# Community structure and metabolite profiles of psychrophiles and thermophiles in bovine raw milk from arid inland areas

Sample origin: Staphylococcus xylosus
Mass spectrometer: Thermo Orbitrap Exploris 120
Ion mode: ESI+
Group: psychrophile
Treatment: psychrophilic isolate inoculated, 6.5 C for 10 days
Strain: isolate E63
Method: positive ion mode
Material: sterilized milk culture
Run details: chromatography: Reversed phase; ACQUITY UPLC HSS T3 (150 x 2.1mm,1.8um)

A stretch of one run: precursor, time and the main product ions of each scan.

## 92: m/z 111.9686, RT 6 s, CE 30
42.034 (222) 78.999 (103) 79.997 (48) 88.004 (1000) 89.002 (468) 90.001 (39) 97.010 (207) 98.007 (95) 100.012 (34)

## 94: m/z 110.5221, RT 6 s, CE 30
42.034 (306) 77.999 (539) 78.999 (72) 87.004 (1000) 88.004 (615) 89.002 (20) 96.010 (23) 97.010 (89)

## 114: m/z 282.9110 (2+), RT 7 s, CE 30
62.005 (129) 73.217 (114) 79.331 (110) 80.062 (142) 98.772 (112) 109.218 (132) 113.964 (128) 143.783 (122) 153.010 (102) 208.885 (140) 213.890 (508) 218.869 (309) 231.872 (206) 231.900 (1000) 232.901 (153) 236.879 (536) 241.885 (367) 259.895 (427) 457.357 (130) 482.196 (121)

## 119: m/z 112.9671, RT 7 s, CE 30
42.034 (158) 71.940 (25) 72.937 (188) 79.997 (88) 89.002 (1000) 90.001 (170) 90.948 (54) 91.001 (23) 98.007 (245) 99.006 (40) 101.011 (38)

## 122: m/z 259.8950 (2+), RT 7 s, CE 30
69.029 (261) 78.543 (259) 78.730 (272) 99.127 (265) 173.871 (590) 207.876 (1000) 225.887 (819) 235.872 (573) 253.879 (390) 416.876 (299)

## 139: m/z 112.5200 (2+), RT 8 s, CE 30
71.940 (20) 72.937 (28) 79.498 (34) 79.997 (92) 88.004 (78) 88.503 (116) 89.002 (1000) 89.503 (78) 90.001 (141) 91.505 (83) 98.007 (239) 98.508 (21) 99.006 (34) 99.512 (21) 100.013 (49) 100.510 (450) 101.011 (45) 101.509 (63) 117.960 (110) 118.968 (31) 135.970 (97) 140.976 (63)

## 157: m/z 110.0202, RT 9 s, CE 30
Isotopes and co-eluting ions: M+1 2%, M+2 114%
42.034 (300) 77.999 (486) 78.999 (68) 86.007 (38) 87.004 (1000) 88.004 (752) 96.010 (22) 97.010 (132)

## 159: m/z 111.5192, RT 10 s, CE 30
42.034 (218) 78.999 (116) 79.997 (45) 87.004 (27) 88.004 (1000) 89.002 (372) 97.010 (193) 98.007 (75) 100.014 (27)

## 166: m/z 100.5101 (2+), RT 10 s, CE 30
59.061 (625) 70.707 (302) 79.018 (1000) 88.023 (393) 89.002 (492) 190.676 (333)

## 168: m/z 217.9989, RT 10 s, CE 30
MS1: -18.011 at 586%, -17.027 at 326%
66.990 (872) 96.313 (840) 146.279 (933) 155.976 (1000) 183.642 (977)

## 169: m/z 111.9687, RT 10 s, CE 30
42.034 (223) 78.999 (113) 79.997 (55) 88.004 (1000) 89.002 (480) 90.001 (34) 97.010 (195) 98.007 (88) 100.013 (27)

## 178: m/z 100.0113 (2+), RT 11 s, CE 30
50.682 (580) 59.060 (636) 68.748 (562) 80.800 (509) 88.005 (1000) 90.033 (529) 97.010 (741) 108.181 (626) 170.656 (563)

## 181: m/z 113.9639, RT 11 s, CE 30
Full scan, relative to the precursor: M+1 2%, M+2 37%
42.034 (90) 44.050 (32) 71.941 (54) 72.937 (1000) 80.996 (45) 90.001 (551) 90.948 (401) 91.001 (186) 99.006 (182) 100.006 (71) 108.959 (41) 113.964 (474)

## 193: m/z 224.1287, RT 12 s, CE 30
155.975 (281) 156.983 (295) 159.947 (118) 165.055 (460) 177.957 (194) 182.962 (86) 200.973 (534) 201.975 (75) 224.129 (1000)

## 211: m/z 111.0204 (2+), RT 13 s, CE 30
77.999 (246) 78.500 (24) 78.999 (122) 79.997 (33) 87.004 (492) 87.506 (47) 88.004 (1000) 88.503 (69) 89.002 (260) 89.507 (64) 90.507 (113) 91.505 (32) 97.010 (178) 98.007 (47) 98.512 (75) 99.512 (449) 100.013 (34) 100.510 (127) 111.020 (34) 113.964 (139) 115.964 (130) 116.972 (27) 117.960 (33) 131.974 (62) 133.975 (112) 135.970 (28) 138.980 (62)

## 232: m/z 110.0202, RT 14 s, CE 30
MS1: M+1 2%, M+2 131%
42.034 (282) 77.999 (434) 78.999 (68) 86.007 (35) 87.004 (1000) 88.004 (748) 96.009 (24) 97.010 (149)

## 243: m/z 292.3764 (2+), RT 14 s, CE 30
88.559 (933) 110.004 (923) 160.657 (993) 204.118 (856) 408.398 (1000)

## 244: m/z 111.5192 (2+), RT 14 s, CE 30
78.999 (113) 79.498 (23) 79.997 (37) 87.004 (25) 87.506 (31) 88.004 (1000) 88.503 (72) 89.002 (373) 90.507 (97) 91.505 (48) 97.010 (177) 98.007 (70) 99.512 (388) 100.014 (31) 100.510 (157) 108.518 (23) 115.964 (122) 116.972 (28) 117.960 (42) 133.975 (102) 135.970 (41) 138.980 (61) 140.976 (22)

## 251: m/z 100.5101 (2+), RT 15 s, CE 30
49.958 (352) 51.701 (342) 51.794 (455) 59.061 (907) 62.867 (354) 70.013 (559) 76.498 (367) 88.005 (744) 89.002 (1000) 125.563 (393) 139.129 (405) 140.126 (352)

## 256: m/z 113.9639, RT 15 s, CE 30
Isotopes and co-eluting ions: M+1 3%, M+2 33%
42.034 (85) 44.050 (32) 71.940 (41) 72.937 (1000) 80.995 (28) 90.001 (481) 90.948 (448) 91.001 (186) 99.006 (170) 100.006 (59) 108.959 (52) 113.964 (460)

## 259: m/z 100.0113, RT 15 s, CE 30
55.018 (308) 59.060 (553) 63.009 (305) 88.004 (1000) 89.002 (431) 97.010 (573)

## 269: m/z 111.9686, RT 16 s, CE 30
42.034 (203) 78.999 (91) 79.997 (36) 88.004 (1000) 89.002 (449) 90.001 (34) 97.010 (193) 98.007 (91) 100.014 (24)

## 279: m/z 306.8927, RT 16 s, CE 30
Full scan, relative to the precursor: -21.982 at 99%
101.104 (77) 193.881 (131) 237.872 (254) 255.882 (1000) 286.997 (88)

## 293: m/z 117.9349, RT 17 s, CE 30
55.054 (35) 57.089 (28) 58.066 (48) 59.073 (182) 72.081 (696) 74.938 (55) 75.936 (53) 76.933 (1000) 77.933 (35) 81.048 (32) 94.944 (266)

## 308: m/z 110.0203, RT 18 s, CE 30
42.034 (329) 77.999 (480) 78.999 (91) 86.007 (36) 87.004 (1000) 88.004 (744) 96.009 (31) 97.010 (144)

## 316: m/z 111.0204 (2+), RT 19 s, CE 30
77.999 (233) 78.500 (20) 78.999 (89) 79.997 (23) 87.004 (500) 87.506 (45) 88.004 (1000) 88.503 (71) 89.002 (243) 89.507 (59) 90.507 (90) 91.505 (26) 97.010 (186) 98.007 (50) 98.512 (76) 99.512 (417) 100.014 (29) 100.510 (102) 111.021 (34) 113.964 (134) 115.964 (129) 116.972 (28) 117.960 (28) 131.974 (61) 133.975 (98) 135.970 (25) 138.980 (59)

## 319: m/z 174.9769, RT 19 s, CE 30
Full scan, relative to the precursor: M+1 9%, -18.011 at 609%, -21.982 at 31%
46.946 (208) 112.977 (567) 133.930 (1000) 151.940 (633)

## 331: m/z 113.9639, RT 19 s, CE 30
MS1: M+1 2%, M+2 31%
42.034 (61) 44.050 (31) 71.940 (37) 72.937 (1000) 80.995 (23) 90.001 (335) 90.948 (448) 91.001 (114) 99.006 (128) 100.006 (47) 108.958 (52) 113.964 (434)

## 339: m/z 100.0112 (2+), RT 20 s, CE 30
48.272 (136) 59.061 (284) 59.644 (126) 61.788 (142) 69.439 (134) 78.999 (155) 88.004 (1000) 89.002 (644) 97.010 (426) 97.282 (164) 98.008 (155) 114.714 (160) 177.750 (139)

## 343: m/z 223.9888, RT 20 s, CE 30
150.244 (107) 152.872 (113) 155.975 (618) 156.983 (534) 159.946 (147) 165.055 (1000) 174.994 (141) 177.956 (339) 182.962 (166) 200.973 (603) 216.244 (109)

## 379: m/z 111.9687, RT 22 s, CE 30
42.034 (186) 78.999 (88) 79.997 (39) 88.004 (1000) 89.002 (474) 90.001 (40) 97.010 (218) 98.007 (112) 100.014 (22)

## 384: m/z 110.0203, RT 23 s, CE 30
42.034 (270) 77.999 (434) 78.999 (58) 86.007 (31) 87.004 (1000) 88.004 (686) 96.009 (28) 97.010 (135)

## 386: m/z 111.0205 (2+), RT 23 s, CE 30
77.999 (227) 78.500 (20) 78.999 (82) 79.997 (20) 87.004 (503) 87.506 (51) 88.004 (1000) 88.503 (67) 89.002 (261) 89.507 (59) 90.507 (85) 91.505 (24) 97.010 (199) 98.007 (52) 98.512 (74) 99.512 (389) 100.014 (27) 100.510 (108) 111.020 (35) 113.964 (136) 115.964 (118) 116.972 (28) 117.960 (29) 131.975 (69) 133.975 (94) 135.970 (23) 138.980 (57)

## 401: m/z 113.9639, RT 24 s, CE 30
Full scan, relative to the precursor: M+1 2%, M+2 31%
42.034 (42) 44.050 (27) 55.935 (23) 71.940 (30) 72.937 (1000) 90.001 (265) 90.948 (486) 91.001 (96) 99.006 (94) 100.006 (38) 108.959 (64) 113.964 (454)

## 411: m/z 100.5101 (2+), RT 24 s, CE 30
56.965 (143) 59.061 (463) 64.031 (126) 64.643 (148) 72.276 (151) 79.018 (492) 83.014 (135) 88.004 (1000) 89.002 (698) 97.010 (252) 115.965 (130) 116.545 (133)

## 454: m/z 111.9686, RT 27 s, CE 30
42.034 (201) 78.999 (82) 79.997 (40) 88.004 (1000) 89.002 (492) 90.001 (43) 97.010 (248) 98.007 (125) 100.014 (26)

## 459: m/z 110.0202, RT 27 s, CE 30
42.034 (239) 77.999 (399) 78.999 (47) 86.007 (33) 87.004 (1000) 88.004 (590) 96.010 (31) 97.010 (134)

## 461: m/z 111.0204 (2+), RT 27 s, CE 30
77.999 (273) 78.501 (24) 78.999 (76) 79.498 (25) 87.004 (577) 87.506 (58) 88.004 (1000) 88.503 (63) 89.002 (257) 89.507 (74) 90.507 (81) 91.505 (23) 97.010 (208) 98.007 (57) 98.512 (88) 99.512 (390) 100.013 (26) 100.510 (105) 111.020 (37) 113.964 (146) 115.964 (115) 116.972 (30) 117.960 (28) 131.974 (78) 133.975 (88) 135.970 (21) 138.980 (55)

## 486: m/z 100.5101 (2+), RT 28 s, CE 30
45.620 (97) 46.981 (101) 49.783 (93) 57.627 (80) 59.061 (414) 72.044 (103) 79.018 (243) 81.044 (92) 85.858 (86) 88.004 (1000) 89.002 (387) 97.010 (316) 98.007 (233) 122.011 (85) 140.212 (101) 160.007 (88)

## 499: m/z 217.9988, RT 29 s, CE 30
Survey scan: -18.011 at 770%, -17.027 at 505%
50.603 (1000) 116.927 (821) 194.944 (803) 207.877 (824)
